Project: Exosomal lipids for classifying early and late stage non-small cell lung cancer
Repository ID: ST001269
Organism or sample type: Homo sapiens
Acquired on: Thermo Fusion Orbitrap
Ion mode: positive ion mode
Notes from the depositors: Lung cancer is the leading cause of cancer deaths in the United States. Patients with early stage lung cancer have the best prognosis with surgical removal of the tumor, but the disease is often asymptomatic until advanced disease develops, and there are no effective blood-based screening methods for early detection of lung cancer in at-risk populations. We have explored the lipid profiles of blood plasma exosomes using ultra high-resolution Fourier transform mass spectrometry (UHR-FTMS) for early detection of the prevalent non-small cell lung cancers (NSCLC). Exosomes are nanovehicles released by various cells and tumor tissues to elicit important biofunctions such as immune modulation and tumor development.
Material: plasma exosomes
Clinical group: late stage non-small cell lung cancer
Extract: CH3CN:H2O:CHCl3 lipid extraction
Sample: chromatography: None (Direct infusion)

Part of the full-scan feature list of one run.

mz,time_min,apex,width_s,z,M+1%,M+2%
204.093,4.14,3.8e4,65,-,-,-
455.313,4.14,3.7e4,183,-,-,-
702.413,4.14,3.5e4,38,-,-,-
597.449,4.14,3.1e4,43,-,-,-
424.897,4.23,3.3e4,86,-,-,-
668.870,4.32,5.0e4,226,-,-,-
448.350,4.32,4.4e4,43,-,-,-
923.746,4.32,3.6e4,38,-,-,-
674.593,4.32,3.4e4,65,-,-,-
883.772,4.41,1.0e5,409,-,-,-
236.209,4.41,3.4e4,86,-,-,-
696.847,4.50,4.2e4,145,-,-,-
673.581,4.50,3.9e4,140,-,-,-
612.101,4.50,3.8e4,113,-,-,-
905.757,4.59,2.2e5,205,-,-,-
909.788,4.59,7.0e4,140,-,-,-
883.764,4.59,6.0e4,399,-,-,-
595.868,4.68,3.5e4,43,-,-,-
211.133,4.68,3.0e4,59,-,-,-
204.084,4.77,3.6e4,232,-,-,-
462.147,4.86,6.5e5,415,-,-,-
300.202,4.86,4.0e5,48,-,-,-
252.159,4.86,9.2e4,409,-,-,-
537.165,4.95,1.0e5,415,-,-,-
572.845,4.95,6.1e4,377,-,-,-
629.862,4.95,4.9e4,81,-,-,-
594.655,4.95,4.0e4,97,-,-,-
641.149,4.95,3.9e4,48,-,-,-
736.857,4.95,3.7e4,65,-,-,-
431.917,4.95,3.7e4,102,-,-,-
558.857,5.04,6.2e4,399,-,-,-
901.726,5.04,6.0e4,388,-,-,-
828.809,5.04,5.7e4,382,-,-,-
635.879,5.04,5.1e4,291,-,-,-
392.288,5.04,3.9e4,102,-,-,-
877.726,5.13,1.8e5,409,-,-,-
199.169,5.13,1.7e5,409,-,-,-
856.745,5.13,1.0e5,415,1,33,-
927.741,5.13,4.2e4,183,-,-,-
698.255,5.13,3.2e4,27,-,-,-
784.585,5.22,2.3e5,38,-,-,-
824.770,5.22,1.4e5,97,-,-,-
445.288,5.22,4.1e4,92,-,-,-
286.201,5.22,3.4e4,43,-,-,-
473.279,5.22,3.3e4,38,-,-,-
909.787,5.31,8.0e4,59,-,-,-
694.496,5.31,6.8e4,108,-,-,-
686.200,5.31,4.1e4,119,-,-,-
860.770,5.31,3.2e4,32,-,-,-
536.165,5.40,2.9e5,415,-,-,-
429.089,5.40,6.3e4,393,-,-,-
631.449,5.40,3.9e4,86,-,-,-
515.891,5.40,3.1e4,75,-,-,-
446.123,5.49,4.5e4,312,-,-,-
414.321,5.49,3.7e4,38,-,-,-
542.927,5.58,8.2e4,388,-,-,-
239.162,5.67,6.9e4,409,-,-,-
676.864,5.67,6.1e4,361,-,-,-
600.883,5.67,5.6e4,172,-,-,-
697.849,5.67,5.3e4,162,-,-,-
809.588,5.67,4.6e4,22,-,-,-
210.170,5.76,1.9e5,409,-,-,-
400.379,5.85,3.6e4,48,-,-,-
608.877,5.94,9.4e4,388,-,-,-
610.915,5.94,8.4e4,388,-,-,-
678.902,5.94,7.3e4,372,-,-,-
628.859,5.94,5.7e4,232,-,-,-
504.858,5.94,5.6e4,366,-,-,-
463.146,6.03,1.9e5,409,-,-,-
838.838,6.03,1.3e5,345,-,-,-
540.889,6.03,8.6e4,253,-,-,-
463.150,6.03,8.2e4,285,-,-,-
472.902,6.03,6.6e4,135,-,-,-
931.852,6.03,4.0e4,59,-,-,-
236.209,6.03,3.3e4,48,-,-,-
465.143,6.03,3.3e4,140,-,-,-
300.202,6.12,4.9e5,75,-,-,-
371.101,6.12,3.8e5,415,-,-,-
685.203,6.12,6.3e4,393,-,-,-
663.855,6.12,4.2e4,156,-,-,-
687.442,6.21,9.3e4,404,-,-,-
337.235,6.30,5.0e5,415,-,-,-
784.585,6.30,2.7e5,54,-,-,-
694.496,6.30,1.1e5,54,-,-,-
811.604,6.30,9.8e4,404,-,-,-
301.141,6.30,6.5e4,382,-,-,-
845.742,6.30,5.4e4,59,-,-,-
852.713,6.30,5.3e4,334,-,-,-
531.408,6.30,4.2e4,162,-,-,-
702.413,6.30,3.7e4,38,-,-,-
470.332,6.30,3.5e4,59,-,-,-
670.641,6.30,3.5e4,38,-,-,-
300.202,6.39,6.3e5,32,-,-,-
360.324,6.39,6.1e5,415,-,-,-
782.570,6.39,3.0e5,415,1,51,-
308.134,6.39,1.7e5,409,-,-,-
391.230,6.39,1.1e5,409,-,-,-
906.847,6.39,7.9e4,404,-,-,-
373.098,6.39,6.8e4,409,-,-,-
496.340,6.39,5.9e4,372,-,-,-
